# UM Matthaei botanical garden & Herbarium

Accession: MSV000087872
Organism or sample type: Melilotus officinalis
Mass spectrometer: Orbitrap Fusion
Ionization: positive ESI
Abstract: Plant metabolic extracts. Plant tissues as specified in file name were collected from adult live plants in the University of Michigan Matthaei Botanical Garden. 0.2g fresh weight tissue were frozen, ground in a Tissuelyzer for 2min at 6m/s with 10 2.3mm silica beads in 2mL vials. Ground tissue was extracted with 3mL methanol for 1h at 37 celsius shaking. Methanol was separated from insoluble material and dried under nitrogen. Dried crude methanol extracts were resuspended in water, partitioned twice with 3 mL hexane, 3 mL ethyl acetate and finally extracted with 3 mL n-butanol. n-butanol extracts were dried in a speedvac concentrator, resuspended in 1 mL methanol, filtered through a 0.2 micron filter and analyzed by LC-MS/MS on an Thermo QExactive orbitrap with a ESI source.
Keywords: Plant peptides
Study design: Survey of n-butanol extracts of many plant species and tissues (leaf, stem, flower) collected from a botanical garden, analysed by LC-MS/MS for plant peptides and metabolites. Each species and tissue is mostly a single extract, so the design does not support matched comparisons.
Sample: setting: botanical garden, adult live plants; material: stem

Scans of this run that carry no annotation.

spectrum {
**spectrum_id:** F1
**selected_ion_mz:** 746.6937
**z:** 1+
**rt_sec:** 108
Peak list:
(274.8731,100%); (122.9249,60%); (206.8861,57%)
(290.8469,42%); (190.9122,21%); (258.8993,15%)
(426.8250,7%); (358.8326,4%); (599.1266,4%)
(342.8607,4%); (90.1056,3%); (216.8537,3%)
}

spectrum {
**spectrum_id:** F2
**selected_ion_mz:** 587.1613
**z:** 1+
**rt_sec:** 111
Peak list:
(455.1077,100%); (293.0551,39%); (587.1619,27%)
(311.0656,23%); (163.1891,4%); (372.0518,3%)
(316.0315,3%); (250.8051,3%)
}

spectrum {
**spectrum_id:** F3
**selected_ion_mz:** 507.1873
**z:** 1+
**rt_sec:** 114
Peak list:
(360.0964,100%); (378.1071,82%); (302.0912,34%)
(246.0648,19%); (228.0540,11%); (313.0398,9%)
(258.0647,8%); (360.0514,6%); (210.8372,5%)
(216.1575,4%); (137.0575,4%); (90.9221,3%)
}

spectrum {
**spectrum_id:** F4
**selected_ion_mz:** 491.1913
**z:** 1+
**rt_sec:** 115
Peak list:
(362.1118,100%); (380.1223,40%); (315.1234,22%)
(333.8533,16%); (251.0441,13%); (297.1127,11%)
(333.8887,8%); (333.8187,7%); (82.9201,6%)
(71.0791,5%)
}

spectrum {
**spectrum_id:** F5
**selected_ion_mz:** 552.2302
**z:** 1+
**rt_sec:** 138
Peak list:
(182.0814,100%); (165.0548,35%); (136.0759,27%)
(152.0571,11%); (333.8314,8%); (333.8663,6%)
(194.0884,4%); (103.0298,3%); (485.3088,3%)
(104.0131,3%); (314.1200,3%); (158.0024,3%)
(287.0739,3%); (103.0227,3%)
}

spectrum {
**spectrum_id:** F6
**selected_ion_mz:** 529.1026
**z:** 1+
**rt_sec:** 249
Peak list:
(219.0177,100%); (237.0282,80%); (365.0555,38%)
(263.0226,30%); (383.0636,27%); (347.0441,21%)
(201.0078,15%); (245.0124,14%); (161.0123,12%)
(221.0126,11%); (401.0777,9%); (143.0017,8%)
(98.9762,7%); (249.0069,6%); (333.7900,6%)
(333.7558,6%); (218.9964,5%); (281.0343,5%)
(255.0385,5%); (289.0381,5%); (177.0078,4%)
(305.0348,4%); (158.9965,4%); (275.0227,4%)
(242.0328,4%); (207.9995,4%); (317.0328,3%)
(189.0068,3%); (116.9862,3%)
}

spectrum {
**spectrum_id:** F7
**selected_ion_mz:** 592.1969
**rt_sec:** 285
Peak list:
(193.0644,100%); (322.1070,69%); (271.0967,28%)
(137.0599,24%); (233.1538,18%); (176.0378,14%)
(233.0592,13%); (158.0273,8%); (175.0537,4%)
(187.1482,3%)
}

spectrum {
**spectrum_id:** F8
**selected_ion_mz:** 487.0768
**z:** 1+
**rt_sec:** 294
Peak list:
(487.0727,100%); (385.0445,87%); (219.0181,68%)
(333.0504,61%); (158.9965,50%); (185.0126,47%)
(367.0337,46%); (427.0552,30%); (203.0230,25%)
(189.0071,19%); (315.0386,19%); (177.0072,18%)
(351.0604,17%); (245.0333,13%); (201.0068,11%)
(215.0218,10%); (325.1981,10%); (231.0193,9%)
(243.0185,8%); (255.0168,8%); (237.0279,8%)
(143.0019,8%); (197.0113,8%); (182.9972,7%)
(307.0966,7%); (409.9678,7%); (325.1059,7%)
(137.0587,7%); (170.9970,7%); (325.0237,6%)
(249.0059,6%); (98.9760,6%); (191.9183,5%)
(78.8730,5%)
}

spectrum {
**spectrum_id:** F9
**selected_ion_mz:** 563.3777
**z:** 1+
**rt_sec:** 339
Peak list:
(207.0992,100%); (177.0885,97%); (253.1405,78%)
(223.1304,48%); (283.1501,22%); (329.1935,15%)
(193.1198,10%); (90.0853,6%); (251.1244,6%)
(433.8769,5%); (234.9999,5%)
}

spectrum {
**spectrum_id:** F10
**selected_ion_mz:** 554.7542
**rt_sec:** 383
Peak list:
(121.0287,100%); (481.0870,28%); (543.2460,24%)
(534.2400,17%); (543.7477,7%); (534.7433,6%)
(554.7542,6%); (541.1086,5%); (335.0291,4%)
(417.0972,3%); (435.1087,3%)
}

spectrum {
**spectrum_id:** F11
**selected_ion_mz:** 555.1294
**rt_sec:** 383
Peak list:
(121.0287,100%); (481.0870,28%); (534.2398,14%)
(543.2459,14%); (543.7479,12%); (534.7422,10%)
(482.0894,5%); (541.1074,4%); (435.1070,3%)
(335.0274,3%)
}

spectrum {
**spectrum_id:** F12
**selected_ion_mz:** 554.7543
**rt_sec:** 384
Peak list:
(121.0287,100%); (481.0865,30%); (543.2467,29%)
(534.2410,17%); (543.7467,7%); (534.7418,7%)
(554.7529,6%); (95.0860,5%); (541.1068,5%)
(482.0905,4%); (279.0383,3%); (145.1013,3%)
(536.5035,3%); (425.0914,3%)
}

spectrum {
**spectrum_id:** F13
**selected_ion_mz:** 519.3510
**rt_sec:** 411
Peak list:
(207.0992,100%); (177.0885,100%); (253.1410,69%)
(283.1509,33%); (325.1983,30%); (329.1935,30%)
(371.2411,28%); (223.1306,21%); (295.1888,16%)
(299.0630,12%); (333.9324,8%); (333.9672,8%)
(343.2141,6%); (193.1191,5%); (85.0290,5%)
(369.2270,5%); (432.3451,5%); (299.1860,4%)
(82.9170,4%); (129.1607,3%)
}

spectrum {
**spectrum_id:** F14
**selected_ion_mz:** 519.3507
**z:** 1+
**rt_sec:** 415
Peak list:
(177.0885,100%); (207.0992,92%); (253.1410,40%)
(223.1304,21%); (325.1992,20%); (283.1510,19%)
(371.2419,17%); (329.1916,14%); (299.0622,8%)
(295.1885,7%); (193.1198,5%); (244.0671,3%)
(338.9095,3%)
}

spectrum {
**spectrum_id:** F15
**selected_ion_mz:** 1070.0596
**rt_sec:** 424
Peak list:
(423.3623,100%); (424.3658,37%); (405.3519,24%)
(217.1951,11%); (581.3844,10%); (406.3556,9%)
(203.1798,9%); (201.1641,9%); (567.4054,8%)
(599.3942,7%); (365.3205,7%); (177.1638,6%)
(582.3874,6%); (189.1637,6%); (441.3719,4%)
(205.1588,4%); (229.1954,4%); (175.1481,4%)
(549.3941,4%); (568.4070,3%); (600.3983,3%)
(305.0872,3%); (215.1794,3%); (191.1792,3%)
(163.1482,3%)
}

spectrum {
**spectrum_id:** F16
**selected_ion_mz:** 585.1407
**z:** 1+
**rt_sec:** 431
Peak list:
(285.0759,100%); (137.0600,39%); (333.9700,22%)
(567.1289,18%); (585.1381,16%); (406.0700,10%)
(161.0599,9%); (333.9301,8%); (257.0813,7%)
(353.0717,6%); (389.7840,6%); (301.0704,6%)
(271.1609,5%); (80.0847,4%)
}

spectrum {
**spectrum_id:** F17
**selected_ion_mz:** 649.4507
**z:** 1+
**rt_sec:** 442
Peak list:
(223.1304,100%); (177.0885,86%); (253.1409,59%)
(207.0994,56%); (193.1199,34%); (269.1725,8%)
(333.9694,7%); (299.1812,7%); (334.0051,6%)
(417.7322,4%); (131.1071,4%); (315.8132,4%)
(352.2942,4%); (59.0501,3%)
}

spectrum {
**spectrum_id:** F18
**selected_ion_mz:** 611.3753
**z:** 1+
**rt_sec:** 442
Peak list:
(611.3745,100%); (493.2748,30%); (347.1808,26%)
(433.2534,20%); (579.3493,6%); (333.9639,5%)
(465.2802,5%); (507.3257,5%); (334.0003,4%)
(271.1616,2%); (356.0692,2%); (262.7112,2%)
(331.1447,2%); (277.0996,2%); (583.3730,2%)
(60.0498,2%); (59.9554,2%)
}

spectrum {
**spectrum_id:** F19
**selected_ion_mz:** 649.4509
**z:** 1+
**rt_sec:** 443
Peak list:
(223.1303,100%); (177.0885,91%); (253.1408,58%)
(207.0992,40%); (193.1199,37%); (269.1718,9%)
(299.1819,7%); (283.1522,6%); (131.1069,4%)
}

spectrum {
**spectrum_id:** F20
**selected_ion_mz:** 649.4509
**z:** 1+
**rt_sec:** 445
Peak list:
(223.1304,100%); (177.0885,81%); (253.1409,62%)
(207.0992,48%); (193.1199,33%); (299.1828,9%)
(269.1724,8%); (131.1068,5%); (283.1520,4%)
(369.2273,4%); (59.0500,3%)
}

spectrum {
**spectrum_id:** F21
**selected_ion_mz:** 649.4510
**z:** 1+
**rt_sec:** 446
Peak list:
(223.1304,100%); (177.0885,87%); (253.1409,65%)
(207.0991,50%); (193.1199,35%); (269.1722,9%)
(299.1829,9%); (131.1069,6%); (283.1508,4%)
(369.2247,4%); (59.0500,4%)
}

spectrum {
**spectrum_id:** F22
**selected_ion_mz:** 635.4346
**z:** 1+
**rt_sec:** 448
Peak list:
(177.0886,100%); (223.1305,92%); (207.0992,43%)
(253.1411,42%); (193.1198,34%); (179.1042,29%)
(163.0728,22%); (239.1254,19%); (209.1140,11%)
(131.1068,7%); (255.1561,6%); (285.1669,6%)
(269.1359,6%); (339.2132,4%); (59.0500,4%)
(325.1993,3%); (251.1255,3%); (297.1677,3%)
}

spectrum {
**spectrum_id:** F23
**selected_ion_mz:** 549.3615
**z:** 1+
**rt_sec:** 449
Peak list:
(177.0885,100%); (207.0991,93%); (253.1408,84%)
(223.1303,50%); (163.0728,31%); (239.1252,24%)
(283.1516,15%); (269.1357,13%); (315.1776,13%)
(193.1199,10%); (209.1147,10%); (179.1039,10%)
(369.2248,6%); (131.1069,6%); (251.1250,4%)
(255.1567,4%); (59.0500,4%)
}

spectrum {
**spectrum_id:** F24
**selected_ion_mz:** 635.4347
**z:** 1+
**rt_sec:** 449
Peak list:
(177.0885,100%); (223.1304,90%); (207.0991,45%)
(253.1410,39%); (193.1200,32%); (179.1042,31%)
(163.0727,22%); (239.1253,20%); (209.1146,9%)
(131.1071,7%); (255.1570,6%); (369.2245,5%)
(285.1667,5%); (251.1248,4%); (325.1987,4%)
(269.1715,4%); (59.0500,4%)
}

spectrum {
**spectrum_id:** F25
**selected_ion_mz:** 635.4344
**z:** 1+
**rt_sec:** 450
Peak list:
(177.0885,100%); (223.1304,86%); (207.0991,45%)
(253.1408,39%); (193.1199,33%); (179.1041,29%)
(163.0728,23%); (239.1252,18%); (209.1147,8%)
(131.1069,6%); (255.1565,6%); (59.0500,4%)
(285.1681,4%); (297.1675,4%); (251.1254,4%)
(369.2238,3%); (269.1716,3%); (325.1980,3%)
(269.1381,3%)
}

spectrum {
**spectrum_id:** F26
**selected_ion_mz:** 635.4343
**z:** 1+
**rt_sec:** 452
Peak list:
(177.0885,100%); (223.1304,92%); (207.0992,47%)
(253.1409,37%); (193.1200,35%); (179.1041,30%)
(163.0728,23%); (239.1251,16%); (209.1150,10%)
(131.1068,6%); (255.1565,5%); (369.2245,5%)
(325.1979,5%); (339.2145,4%); (59.0500,4%)
(251.1254,4%); (269.1721,4%); (285.1674,3%)
}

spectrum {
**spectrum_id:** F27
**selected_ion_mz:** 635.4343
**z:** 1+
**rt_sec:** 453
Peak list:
(177.0885,100%); (223.1304,86%); (207.0991,42%)
(253.1409,34%); (193.1198,32%); (179.1043,30%)
(163.0728,23%); (239.1253,15%); (209.1149,10%)
(131.1070,6%); (369.2251,5%); (325.1992,5%)
(251.1257,5%); (255.1570,4%); (59.0500,4%)
(269.1693,4%); (339.2133,3%)
}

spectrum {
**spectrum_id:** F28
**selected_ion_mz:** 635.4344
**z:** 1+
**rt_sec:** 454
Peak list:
(177.0885,100%); (223.1304,80%); (207.0990,47%)
(193.1199,34%); (253.1408,30%); (179.1040,25%)
(163.0728,24%); (239.1246,15%); (209.1149,10%)
(369.2233,7%); (255.1562,4%); (59.0500,4%)
(251.1249,4%); (571.3256,4%); (269.1358,4%)
(325.1979,3%)
}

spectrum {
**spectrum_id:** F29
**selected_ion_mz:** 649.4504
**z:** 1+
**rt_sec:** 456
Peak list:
(223.1305,100%); (177.0886,100%); (207.0993,59%)
(253.1410,50%); (193.1200,36%); (369.2260,7%)
(269.1723,6%); (299.1841,6%); (131.1071,5%)
(251.1255,4%); (297.1671,4%); (59.0500,3%)
}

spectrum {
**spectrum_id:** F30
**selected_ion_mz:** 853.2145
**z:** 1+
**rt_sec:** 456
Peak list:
(137.0599,100%); (161.0599,93%); (367.0815,47%)
(153.0549,42%); (486.1317,23%); (527.1365,20%)
(149.0599,18%); (179.0707,17%); (485.1240,11%)
(177.0549,10%); (853.2115,10%); (313.0717,10%)
(325.0712,10%); (365.0656,10%); (339.0859,8%)
(705.1631,8%); (338.0782,7%); (148.0521,6%)
(353.0644,6%); (501.1541,5%); (499.1421,5%)
(647.1591,4%); (483.1432,4%); (297.0762,4%)
(675.1527,4%); (369.0613,4%); (351.0483,3%)
(351.0871,3%); (458.1371,3%); (456.1199,3%)
(299.0923,3%); (285.0763,3%)
}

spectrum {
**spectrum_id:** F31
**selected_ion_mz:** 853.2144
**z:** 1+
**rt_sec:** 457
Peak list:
(137.0599,100%); (161.0599,83%); (367.0818,42%)
(153.0547,38%); (486.1313,22%); (527.1366,21%)
(179.0705,15%); (149.0601,14%); (313.0716,12%)
(325.0711,10%); (853.2112,9%); (705.1630,9%)
(485.1260,8%); (365.0649,8%); (177.0549,8%)
(338.0803,8%); (339.0874,7%); (501.1577,6%)
(353.0647,5%); (483.1437,5%); (148.0522,5%)
(458.1361,5%); (499.1389,4%); (311.0910,4%)
(369.0609,4%); (297.0753,4%); (351.0881,4%)
(647.1532,4%); (363.0874,3%); (513.0825,3%)
(351.0494,3%); (835.1938,3%); (323.0908,3%)
}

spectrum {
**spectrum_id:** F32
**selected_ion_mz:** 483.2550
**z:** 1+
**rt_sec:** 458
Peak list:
(337.1598,100%); (483.2544,91%); (423.2331,54%)
(455.2589,3%)
}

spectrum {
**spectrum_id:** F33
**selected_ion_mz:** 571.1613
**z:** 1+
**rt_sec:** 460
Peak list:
(137.0236,100%); (423.2333,21%); (509.3068,18%)
(137.0596,14%); (163.0393,11%); (435.1441,10%)
(311.0912,9%); (283.0966,6%); (423.1087,6%)
(287.0888,5%); (193.1200,4%); (177.0886,4%)
(82.9233,3%); (333.9904,3%); (334.0237,3%)
}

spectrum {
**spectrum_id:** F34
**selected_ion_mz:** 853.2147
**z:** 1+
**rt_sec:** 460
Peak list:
(161.0599,100%); (407.0763,54%); (657.1393,38%)
(137.0598,24%); (539.1344,19%); (149.0600,10%)
(153.0550,6%); (551.1343,6%); (673.1376,5%)
(285.0771,5%); (807.2084,5%); (699.1476,5%)
(629.1447,5%); (177.0550,5%); (179.0705,5%)
(391.0823,5%); (675.1521,4%); (403.0824,4%)
(853.2081,4%); (162.0677,4%); (406.0689,4%)
(569.1470,4%); (363.0867,3%); (375.0863,3%)
}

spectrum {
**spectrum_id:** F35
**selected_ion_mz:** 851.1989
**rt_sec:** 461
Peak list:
(367.0815,100%); (833.1860,57%); (161.0599,56%)
(137.0599,45%); (851.1965,31%); (525.1143,22%)
(703.1477,15%); (325.0712,15%); (313.0708,13%)
(685.1324,11%); (697.1331,9%); (335.0555,9%)
(321.0761,8%); (673.1288,8%); (349.0717,7%)
(657.1492,7%); (675.1581,7%); (815.1736,7%)
(715.1488,7%); (645.1391,7%); (297.0756,7%)
(339.0872,6%); (640.7946,6%); (285.0755,5%)
(497.1211,5%); (149.0593,5%); (329.0938,5%)
(140.0825,4%); (134.0957,3%)
}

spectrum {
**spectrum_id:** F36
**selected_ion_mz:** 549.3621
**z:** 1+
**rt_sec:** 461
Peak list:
(177.0885,100%); (207.0991,82%); (253.1409,70%)
(223.1301,42%); (163.0729,31%); (239.1254,26%)
(269.1352,15%); (135.0807,15%); (209.1154,10%)
(283.1508,10%); (179.1043,10%); (315.1787,8%)
(193.1197,8%); (325.1817,7%); (285.1664,7%)
(255.1568,4%); (131.1070,4%); (334.0173,4%)
(265.1797,4%); (521.1254,4%); (333.9838,3%)
(173.0966,3%)
}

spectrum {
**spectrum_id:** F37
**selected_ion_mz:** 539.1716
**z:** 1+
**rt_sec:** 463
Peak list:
(391.1180,100%); (137.0599,92%); (243.0657,19%)
(367.1371,11%); (281.1050,11%); (255.0652,10%)
(269.0804,10%); (267.0652,9%); (161.0602,7%)
(415.1202,7%); (453.1736,5%); (195.0632,4%)
(423.2291,4%)
}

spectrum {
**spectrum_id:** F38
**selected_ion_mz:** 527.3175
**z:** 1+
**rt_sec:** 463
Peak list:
(379.2067,100%); (465.2802,67%); (497.3066,41%)
(349.1966,17%); (263.1234,16%); (527.3161,11%)
(347.1814,4%)
}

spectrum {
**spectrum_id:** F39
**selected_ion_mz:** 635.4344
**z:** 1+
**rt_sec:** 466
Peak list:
(177.0885,100%); (223.1304,73%); (253.1408,49%)
(207.0991,42%); (179.1042,31%); (193.1200,29%)
(163.0728,24%); (239.1252,12%); (209.1149,11%)
(131.1071,6%); (255.1565,6%); (369.2256,5%)
(59.0500,5%); (325.1992,4%); (269.1720,4%)
(251.1259,4%); (339.2133,3%)
}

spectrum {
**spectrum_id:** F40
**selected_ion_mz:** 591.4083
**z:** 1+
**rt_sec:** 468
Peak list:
(177.0885,100%); (207.0990,37%); (223.1305,33%)
(253.1414,30%); (163.0727,26%); (193.1197,23%)
(179.1046,17%); (281.1725,16%); (311.1821,11%)
(295.1875,10%); (357.2247,9%); (209.1148,9%)
(325.1986,7%); (239.1262,5%); (59.0500,4%)
(131.1069,4%); (251.1624,3%); (334.0254,3%)
}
